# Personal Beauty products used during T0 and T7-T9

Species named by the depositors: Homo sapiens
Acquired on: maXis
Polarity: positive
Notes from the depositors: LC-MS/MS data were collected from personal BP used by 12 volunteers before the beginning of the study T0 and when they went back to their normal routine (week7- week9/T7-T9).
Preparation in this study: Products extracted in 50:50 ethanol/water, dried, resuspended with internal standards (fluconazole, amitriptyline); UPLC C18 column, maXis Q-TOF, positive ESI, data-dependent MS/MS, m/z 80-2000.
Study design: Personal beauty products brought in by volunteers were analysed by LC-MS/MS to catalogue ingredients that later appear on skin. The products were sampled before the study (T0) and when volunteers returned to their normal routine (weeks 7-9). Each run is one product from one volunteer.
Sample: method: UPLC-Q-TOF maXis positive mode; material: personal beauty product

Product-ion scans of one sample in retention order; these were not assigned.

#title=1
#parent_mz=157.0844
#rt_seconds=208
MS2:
94.0656: 52%; 98.0164: 57%;
106.9931: 49%; 125.0012: 43%;
138.0591: 42%; 157.0837: 100%
$$$$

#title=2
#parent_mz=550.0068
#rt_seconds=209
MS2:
95.0088: 33%; 115.9615: 48%;
116.9685: 41%; 183.9603: 31%;
222.9385: 44%; 250.9192: 38%;
258.9783: 42%; 295.2011: 32%;
298.9290: 33%; 307.2525: 32%;
315.8845: 31%; 324.0060: 33%;
337.1051: 48%; 414.0357: 38%;
441.8781: 35%; 476.9440: 32%;
487.1705: 38%; 508.5046: 34%;
519.0181: 39%; 519.5017: 33%;
527.0005: 100%; 528.9783: 35%
$$$$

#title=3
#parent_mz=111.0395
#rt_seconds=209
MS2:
79.0200: 87%; 87.0074: 49%;
88.0240: 100%; 96.0108: 99%;
97.0294: 96%; 99.0135: 48%;
106.0349: 42%; 111.0405: 37%
$$$$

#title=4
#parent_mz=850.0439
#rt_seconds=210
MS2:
118.0935: 28%; 225.9255: 22%;
233.0143: 28%; 248.9140: 25%;
260.1247: 24%; 313.2013: 21%;
334.8590: 24%; 359.9513: 32%;
374.3994: 28%; 444.9925: 25%;
447.1800: 24%; 456.9480: 26%;
558.9976: 29%; 563.0518: 26%;
563.9647: 30%; 664.0861: 24%;
675.9758: 31%; 693.9642: 25%;
731.2038: 23%; 808.0001: 100%;
809.0071: 24%; 850.0559: 45%
$$$$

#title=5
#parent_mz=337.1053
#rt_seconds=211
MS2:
103.8700: 9%; 133.1055: 15%;
155.1862: 12%; 161.0025: 11%;
164.9412: 16%; 169.9575: 16%;
172.9536: 7%; 202.8739: 11%;
207.0662: 15%; 215.9824: 4%;
269.3004: 10%; 273.0718: 9%;
275.0530: 8%; 291.0045: 5%;
313.2012: 12%; 314.8817: 10%;
315.8631: 11%; 327.6624: 17%;
335.1719: 11%; 335.3321: 11%;
337.1051: 100%
$$$$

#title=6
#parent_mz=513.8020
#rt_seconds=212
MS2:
89.0591: 72%; 124.0162: 70%;
133.0849: 100%; 203.1826: 75%;
210.1125: 77%; 247.1169: 90%;
254.1413: 87%; 265.1615: 90%;
288.9395: 100%; 291.0757: 72%;
320.1740: 65%; 331.2093: 84%;
359.0692: 72%; 367.1264: 90%;
425.2178: 80%; 440.9589: 83%;
456.2767: 87%; 471.9726: 85%;
484.2348: 77%; 494.7465: 70%;
502.8047: 88%; 513.8034: 72%
$$$$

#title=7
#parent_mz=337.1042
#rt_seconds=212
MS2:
87.0463: 24%; 117.9618: 30%;
150.9632: 24%; 175.1331: 20%;
177.0139: 17%; 180.9126: 28%;
205.0145: 14%; 219.1729: 24%;
239.1169: 21%; 244.8751: 17%;
256.9124: 22%; 262.0682: 11%;
277.2202: 18%; 280.0241: 5%;
283.0027: 25%; 290.2048: 20%;
294.7811: 31%; 303.3031: 14%;
312.7230: 4%; 317.0231: 15%;
335.1793: 10%; 337.1040: 100%
$$$$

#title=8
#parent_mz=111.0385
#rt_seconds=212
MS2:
87.0000: 52%; 88.0247: 86%;
97.0269: 100%; 111.0384: 55%
$$$$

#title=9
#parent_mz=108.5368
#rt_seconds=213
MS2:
89.5062: 33%; 97.5151: 46%;
98.5128: 100%
$$$$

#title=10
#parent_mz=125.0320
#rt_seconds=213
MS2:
90.0167: 90%; 92.9563: 25%;
107.0733: 100%; 113.9184: 87%
$$$$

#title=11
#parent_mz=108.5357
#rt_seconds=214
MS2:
87.0019: 100%; 96.0113: 94%;
103.9977: 76%
$$$$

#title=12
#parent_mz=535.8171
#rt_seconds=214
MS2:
88.0490: 84%; 117.0911: 62%;
133.0841: 65%; 155.0996: 68%;
177.1118: 63%; 178.9792: 78%;
188.1115: 72%; 243.1454: 74%;
248.9861: 70%; 265.1797: 98%;
284.8283: 70%; 331.0286: 50%;
402.2921: 54%; 422.1204: 63%;
433.1293: 60%; 442.7894: 49%;
449.0233: 73%; 480.4975: 63%;
487.0299: 57%; 519.8822: 57%;
527.8083: 100%; 528.2925: 84%
$$$$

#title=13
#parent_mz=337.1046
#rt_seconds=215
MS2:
100.0302: 11%; 125.1479: 14%;
132.9955: 14%; 193.1260: 20%;
195.0647: 12%; 196.2159: 15%;
197.8260: 10%; 209.1110: 9%;
251.9689: 11%; 254.0527: 13%;
257.2472: 9%; 258.9655: 11%;
267.0291: 12%; 275.2642: 14%;
277.1408: 10%; 286.0644: 15%;
308.9308: 14%; 320.0639: 14%;
321.2458: 9%; 335.1248: 12%;
335.1758: 10%; 337.1066: 100%
$$$$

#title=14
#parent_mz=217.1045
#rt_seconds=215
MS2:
89.0273: 14%; 139.1075: 45%;
156.1313: 5%; 162.9330: 31%;
173.8909: 48%; 176.9346: 42%;
176.9980: 66%; 178.9367: 23%;
190.0332: 40%; 199.0161: 31%;
212.9577: 8%; 215.1624: 40%;
217.1025: 100%
$$$$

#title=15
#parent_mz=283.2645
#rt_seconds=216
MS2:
85.0978: 73%; 101.0049: 100%;
112.0736: 59%; 132.9382: 70%;
141.1572: 54%; 145.1005: 76%;
152.8204: 54%; 158.1548: 8%;
195.1786: 84%; 201.0405: 58%;
219.1906: 74%; 224.1036: 72%;
241.0267: 41%; 243.9832: 93%;
248.2465: 62%
$$$$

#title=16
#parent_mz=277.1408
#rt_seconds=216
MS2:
163.0295: 67%; 191.1007: 22%;
192.0886: 82%; 219.0494: 58%;
232.9294: 51%; 233.0811: 66%;
235.0825: 45%; 237.0657: 100%;
243.0308: 41%
$$$$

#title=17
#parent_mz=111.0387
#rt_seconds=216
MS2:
87.0056: 63%; 97.0250: 79%;
99.0148: 79%; 100.0124: 65%;
111.0405: 100%
$$$$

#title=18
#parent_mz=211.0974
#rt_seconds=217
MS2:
81.0690: 41%; 84.9613: 35%;
105.0322: 41%; 109.1008: 50%;
135.0807: 52%; 143.9962: 64%;
149.0633: 100%; 151.9884: 66%;
162.0031: 35%; 170.9490: 18%;
196.1045: 29%
$$$$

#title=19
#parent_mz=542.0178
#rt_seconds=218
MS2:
95.0107: 40%; 150.9729: 34%;
222.9977: 26%; 225.9285: 26%;
228.9054: 30%; 247.9457: 26%;
249.0017: 29%; 253.1408: 27%;
337.1089: 30%; 363.2286: 36%;
363.9337: 36%; 395.4867: 27%;
453.9399: 29%; 464.0208: 29%;
486.1264: 32%; 498.4865: 31%;
504.1696: 28%; 507.4902: 100%;
507.9915: 40%; 509.4865: 29%;
510.0148: 56%; 519.4877: 36%
$$$$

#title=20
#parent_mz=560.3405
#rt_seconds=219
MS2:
102.0685: 100%; 133.0826: 33%;
140.0681: 37%; 177.1086: 48%;
177.9779: 38%; 209.0447: 46%;
233.0810: 39%; 281.1662: 37%;
288.9294: 41%; 304.0582: 40%;
341.9388: 39%; 352.9215: 30%;
367.9648: 30%; 376.9616: 41%;
378.1011: 30%; 397.1014: 45%;
415.0108: 36%; 453.9653: 33%;
455.0291: 30%; 507.4986: 43%;
519.9183: 34%; 540.5812: 52%
$$$$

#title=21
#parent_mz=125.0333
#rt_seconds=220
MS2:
102.9723: 94%; 125.0345: 100%
$$$$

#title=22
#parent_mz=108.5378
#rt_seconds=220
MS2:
86.0052: 19%; 87.0037: 100%;
88.9579: 40%; 106.0349: 40%
$$$$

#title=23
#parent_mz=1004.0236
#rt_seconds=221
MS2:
132.9886: 34%; 157.0866: 36%;
168.0399: 33%; 401.7740: 34%;
407.0912: 38%; 411.1565: 39%;
416.9979: 36%; 490.0443: 35%;
524.0017: 39%; 585.8934: 44%;
618.9528: 40%; 623.8389: 30%;
699.0535: 37%; 714.1722: 29%;
739.0249: 32%; 791.9344: 35%;
808.2244: 40%; 822.5464: 41%;
867.9651: 36%; 943.6900: 50%;
943.9915: 100%; 944.9930: 100%
$$$$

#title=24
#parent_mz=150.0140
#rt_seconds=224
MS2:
105.0302: 78%; 122.0164: 75%;
148.0512: 100%
$$$$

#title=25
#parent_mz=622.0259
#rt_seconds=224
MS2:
222.9059: 43%; 224.9228: 34%;
249.9031: 38%; 259.0967: 45%;
262.9315: 44%; 265.9347: 47%;
270.0058: 43%; 308.9623: 39%;
317.6961: 53%; 327.9938: 37%;
337.1075: 34%; 355.1886: 35%;
371.0490: 38%; 433.0219: 39%;
450.1025: 64%; 462.9726: 39%;
474.8754: 47%; 476.0067: 35%;
492.6840: 39%; 570.5300: 46%;
578.5161: 42%; 622.0312: 100%
$$$$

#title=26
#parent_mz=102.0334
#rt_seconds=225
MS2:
79.0168: 69%; 84.9583: 85%;
88.0229: 59%; 97.0289: 100%;
100.0362: 37%
$$$$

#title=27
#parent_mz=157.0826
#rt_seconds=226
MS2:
95.0863: 26%; 99.0168: 29%;
157.0842: 100%
$$$$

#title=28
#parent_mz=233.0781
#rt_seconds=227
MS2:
96.0444: 31%; 125.0367: 27%;
169.0696: 36%; 169.0955: 35%;
175.1093: 22%; 181.0703: 4%;
186.9326: 20%; 192.9435: 32%;
200.1421: 25%; 222.7870: 23%;
233.0782: 100%
$$$$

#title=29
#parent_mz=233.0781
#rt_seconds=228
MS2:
152.9456: 22%; 176.0444: 28%;
201.0572: 36%; 217.1116: 43%;
223.0215: 40%; 233.0770: 100%
$$$$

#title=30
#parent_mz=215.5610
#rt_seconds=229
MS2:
138.1384: 49%; 152.1378: 61%;
157.0915: 23%; 162.0434: 100%;
163.1499: 96%; 171.9745: 75%;
176.9371: 65%; 178.1635: 77%;
180.9473: 54%; 194.9868: 67%;
199.1281: 28%; 207.2235: 20%;
211.0269: 48%; 213.0068: 47%;
213.0639: 72%
$$$$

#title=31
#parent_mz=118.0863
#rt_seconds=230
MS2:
113.9672: 21%; 118.0863: 100%
$$$$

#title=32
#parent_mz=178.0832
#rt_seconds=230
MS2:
97.9908: 19%; 115.9816: 56%;
131.0653: 100%; 150.0170: 90%;
154.0417: 77%; 161.0617: 85%;
162.0106: 82%; 166.0333: 74%;
167.0544: 95%; 178.0869: 71%
$$$$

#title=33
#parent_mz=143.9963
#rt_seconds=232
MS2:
84.9557: 90%; 88.0247: 100%;
102.9723: 74%; 125.0522: 59%;
125.9810: 86%; 127.0767: 95%;
143.9985: 71%
$$$$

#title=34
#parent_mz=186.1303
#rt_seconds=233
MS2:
75.0266: 12%; 83.0874: 16%;
84.9602: 15%; 85.0602: 10%;
93.0368: 10%; 94.0385: 15%;
95.0165: 11%; 121.0696: 12%;
125.9877: 10%; 140.9942: 12%;
143.1125: 8%; 144.0023: 18%;
145.0597: 10%; 145.1002: 15%;
146.1103: 17%; 160.0681: 12%;
163.1151: 100%; 164.1205: 12%;
181.1251: 17%; 182.1295: 20%;
186.1287: 46%
$$$$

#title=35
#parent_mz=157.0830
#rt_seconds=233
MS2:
96.0405: 25%; 121.0324: 29%;
129.0542: 27%; 133.9716: 23%;
134.0590: 22%; 155.0674: 30%;
157.0847: 100%
$$$$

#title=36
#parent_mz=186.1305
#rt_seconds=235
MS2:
79.0201: 21%; 84.9558: 28%;
106.1250: 30%; 121.0324: 39%;
123.0794: 35%; 125.0323: 31%;
125.9866: 30%; 127.0925: 54%;
140.0681: 19%; 145.1053: 22%;
146.1080: 26%; 149.0689: 35%;
149.1344: 23%; 163.1149: 89%;
164.1228: 10%; 165.0052: 19%;
165.1099: 21%; 168.9664: 14%;
176.0551: 30%; 180.0127: 26%;
181.1266: 100%; 186.1324: 75%
$$$$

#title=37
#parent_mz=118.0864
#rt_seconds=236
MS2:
116.0287: 12%; 118.0869: 100%
$$$$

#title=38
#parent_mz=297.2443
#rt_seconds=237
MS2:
154.8818: 70%; 157.0841: 87%;
198.9600: 57%; 211.0732: 63%;
226.8708: 82%; 233.0416: 36%;
239.2276: 63%; 245.2299: 100%;
252.9164: 75%; 255.0931: 75%;
255.2709: 37%; 256.3010: 34%;
257.2493: 96%; 274.0485: 51%;
275.2582: 84%; 279.9277: 73%;
297.2437: 37%
$$$$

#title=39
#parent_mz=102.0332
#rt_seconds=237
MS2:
79.0164: 28%; 88.0236: 100%;
88.0415: 20%; 91.0267: 25%;
94.0135: 14%; 96.9408: 11%;
97.0284: 17%; 97.0310: 13%;
97.0392: 19%; 100.1097: 7%
$$$$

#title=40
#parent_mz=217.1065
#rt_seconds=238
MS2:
86.9629: 9%; 97.1013: 26%;
127.0051: 25%; 148.0245: 20%;
154.0689: 18%; 172.9745: 21%;
177.0721: 25%; 183.1011: 27%;
192.0307: 30%; 193.9639: 17%;
194.9397: 25%; 198.1839: 18%;
200.9530: 8%; 206.8860: 16%;
217.1067: 100%
$$$$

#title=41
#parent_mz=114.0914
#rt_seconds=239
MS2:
97.8609: 27%; 114.0896: 100%
$$$$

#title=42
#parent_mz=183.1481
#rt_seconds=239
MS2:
97.9652: 30%; 113.9629: 31%;
131.9726: 32%; 141.9555: 92%;
147.0731: 15%; 156.1412: 66%;
159.9712: 100%; 160.0731: 34%;
161.9701: 35%; 168.1198: 24%;
174.0534: 39%; 177.9832: 39%;
183.1468: 22%
$$$$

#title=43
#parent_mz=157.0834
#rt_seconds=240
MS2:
98.0596: 49%; 116.0072: 35%;
134.0038: 40%; 157.0843: 100%
$$$$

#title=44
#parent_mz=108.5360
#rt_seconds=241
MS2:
78.0001: 100%; 87.0000: 74%;
102.9825: 61%
$$$$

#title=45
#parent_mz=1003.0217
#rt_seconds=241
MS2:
157.0786: 36%; 251.9278: 54%;
396.9590: 29%; 463.1393: 34%;
482.3688: 31%; 503.7236: 57%;
509.2131: 53%; 510.0613: 47%;
588.8806: 34%; 617.9293: 33%;
640.7245: 28%; 672.3702: 35%;
682.0183: 40%; 743.8317: 49%;
818.7650: 47%; 854.0004: 36%;
901.3058: 38%; 904.9323: 34%;
943.4274: 28%; 943.9819: 100%;
945.0400: 32%; 990.7112: 43%
$$$$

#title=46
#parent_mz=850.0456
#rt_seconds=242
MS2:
103.1015: 36%; 193.0817: 32%;
212.0564: 25%; 219.0905: 26%;
228.1302: 38%; 254.0210: 27%;
317.9406: 30%; 337.2315: 32%;
359.9514: 23%; 373.1081: 21%;
451.9600: 34%; 462.1900: 27%;
481.6574: 22%; 571.7318: 27%;
617.7959: 38%; 629.4423: 26%;
655.9646: 25%; 775.2620: 24%;
802.0137: 22%; 808.0002: 100%;
809.0102: 22%; 850.0463: 47%
$$$$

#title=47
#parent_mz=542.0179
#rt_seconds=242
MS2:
85.0272: 48%; 136.0668: 32%;
166.0820: 36%; 201.0122: 41%;
221.1463: 32%; 223.8923: 43%;
249.8967: 33%; 250.9411: 30%;
320.9287: 29%; 323.9308: 35%;
335.0483: 38%; 339.0227: 34%;
386.4736: 33%; 460.0086: 29%;
475.9719: 33%; 490.2247: 35%;
498.4924: 100%; 500.4807: 46%;
501.5352: 41%; 504.6029: 34%;
507.4998: 37%; 510.0029: 33%
$$$$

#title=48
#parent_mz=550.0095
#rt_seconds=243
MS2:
95.0126: 47%; 159.0134: 50%;
191.0677: 37%; 234.9422: 40%;
279.1598: 45%; 312.9726: 45%;
313.1731: 42%; 321.9410: 53%;
331.2166: 48%; 410.0969: 43%;
431.4923: 59%; 431.9095: 40%;
451.9641: 47%; 506.4398: 38%;
506.5517: 46%; 515.2645: 48%;
518.9905: 45%; 519.4969: 41%;
526.9878: 100%; 527.4931: 40%;
540.5027: 41%; 541.5293: 40%
$$$$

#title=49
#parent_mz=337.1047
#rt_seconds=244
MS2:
82.0276: 22%; 216.9624: 21%;
223.0216: 11%; 228.1182: 15%;
228.9205: 5%; 270.8524: 15%;
278.9573: 17%; 279.0337: 8%;
293.0940: 14%; 296.1992: 13%;
301.2328: 18%; 314.9135: 17%;
319.2854: 17%; 329.2226: 20%;
337.1062: 100%
$$$$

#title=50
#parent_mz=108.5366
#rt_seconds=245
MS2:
89.5062: 34%; 97.0289: 23%;
98.0124: 18%; 98.3769: 17%;
98.5133: 100%; 98.9377: 12%;
100.6715: 9%
$$$$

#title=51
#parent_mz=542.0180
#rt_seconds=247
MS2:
116.0030: 44%; 133.0849: 42%;
215.0632: 48%; 217.2172: 63%;
227.1644: 47%; 254.1424: 60%;
291.9346: 46%; 293.9455: 44%;
295.2010: 52%; 310.8626: 40%;
326.8821: 41%; 386.4736: 54%;
433.9199: 42%; 448.5306: 40%;
498.4919: 89%; 498.5746: 53%;
498.9919: 46%; 507.4976: 81%;
507.9846: 50%; 509.9984: 46%;
510.4879: 66%; 519.0123: 100%
$$$$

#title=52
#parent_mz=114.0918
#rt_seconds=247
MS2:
113.7720: 17%; 113.9660: 39%;
114.0916: 100%; 114.4176: 8%;
114.4495: 9%; 114.5388: 5%
$$$$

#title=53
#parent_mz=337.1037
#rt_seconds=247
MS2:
97.9987: 13%; 179.0164: 13%;
221.9926: 13%; 250.8656: 11%;
254.2809: 13%; 260.8628: 12%;
261.0555: 11%; 272.8781: 16%;
275.2509: 11%; 294.1977: 10%;
297.0278: 14%; 297.0963: 13%;
307.1304: 9%; 313.2048: 9%;
313.2365: 16%; 319.0688: 10%;
319.2748: 13%; 320.2880: 10%;
333.2531: 10%; 335.1939: 9%;
335.2194: 13%; 337.1044: 100%
$$$$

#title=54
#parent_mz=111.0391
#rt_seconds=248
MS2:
77.9984: 60%; 79.0147: 23%;
87.0019: 57%; 88.0210: 55%;
96.0144: 61%; 97.0276: 100%;
99.0207: 59%; 109.0406: 60%
$$$$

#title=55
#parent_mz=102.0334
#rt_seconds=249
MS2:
79.0170: 41%; 84.9576: 18%;
88.0226: 100%; 90.8731: 18%;
91.1026: 16%; 97.0286: 31%
$$$$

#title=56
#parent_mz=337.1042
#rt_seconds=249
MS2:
80.9455: 31%; 82.0294: 22%;
84.1186: 17%; 95.0883: 22%;
107.0136: 36%; 195.0702: 22%;
229.8660: 11%; 242.7952: 11%;
250.8876: 25%; 277.1440: 20%;
286.1316: 22%; 290.1743: 24%;
313.2048: 25%; 337.1060: 100%
$$$$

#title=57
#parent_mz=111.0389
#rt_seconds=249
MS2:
78.9971: 55%; 87.0056: 100%;
88.0191: 80%; 95.9685: 17%;
97.0289: 83%; 99.0056: 100%
$$$$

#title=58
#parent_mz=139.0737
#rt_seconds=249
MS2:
90.1091: 48%; 115.9623: 44%;
119.0438: 64%; 121.0651: 100%
$$$$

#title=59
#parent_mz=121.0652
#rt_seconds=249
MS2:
84.9686: 21%; 93.0483: 30%;
104.0240: 38%; 121.0662: 100%
$$$$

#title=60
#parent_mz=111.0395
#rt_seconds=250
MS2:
86.9407: 45%; 87.0032: 63%;
88.0254: 46%; 90.0035: 50%;
97.0132: 38%; 97.0300: 74%;
99.0130: 100%; 111.0384: 57%
$$$$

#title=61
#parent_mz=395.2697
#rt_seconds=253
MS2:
118.0871: 100%; 140.9967: 31%;
198.1841: 33%; 217.2202: 54%;
217.2466: 28%; 227.0536: 18%;
285.1674: 21%; 299.9370: 21%;
312.8779: 25%; 313.2015: 28%;
314.0077: 15%; 327.1627: 22%;
332.2270: 22%; 353.2132: 28%;
365.1600: 32%; 369.0337: 18%;
388.2266: 18%; 395.2657: 28%
$$$$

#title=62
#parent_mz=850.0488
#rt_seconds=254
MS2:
125.0301: 31%; 164.9873: 30%;
236.9516: 52%; 245.9381: 39%;
261.1102: 35%; 339.9423: 33%;
347.0013: 40%; 379.0220: 39%;
411.7615: 49%; 423.2568: 38%;
451.9510: 41%; 462.7845: 34%;
583.9752: 31%; 735.6945: 33%;
744.9656: 34%; 750.6628: 41%;
787.9508: 44%; 807.9978: 100%;
808.1229: 50%; 808.9918: 52%;
847.9695: 31%; 850.0443: 39%
$$$$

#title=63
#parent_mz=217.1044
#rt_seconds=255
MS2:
155.0749: 44%; 161.0253: 45%;
169.9861: 50%; 177.0245: 36%;
179.1016: 39%; 193.1481: 35%;
198.9964: 39%; 205.0687: 42%;
213.9539: 42%; 217.1055: 100%
$$$$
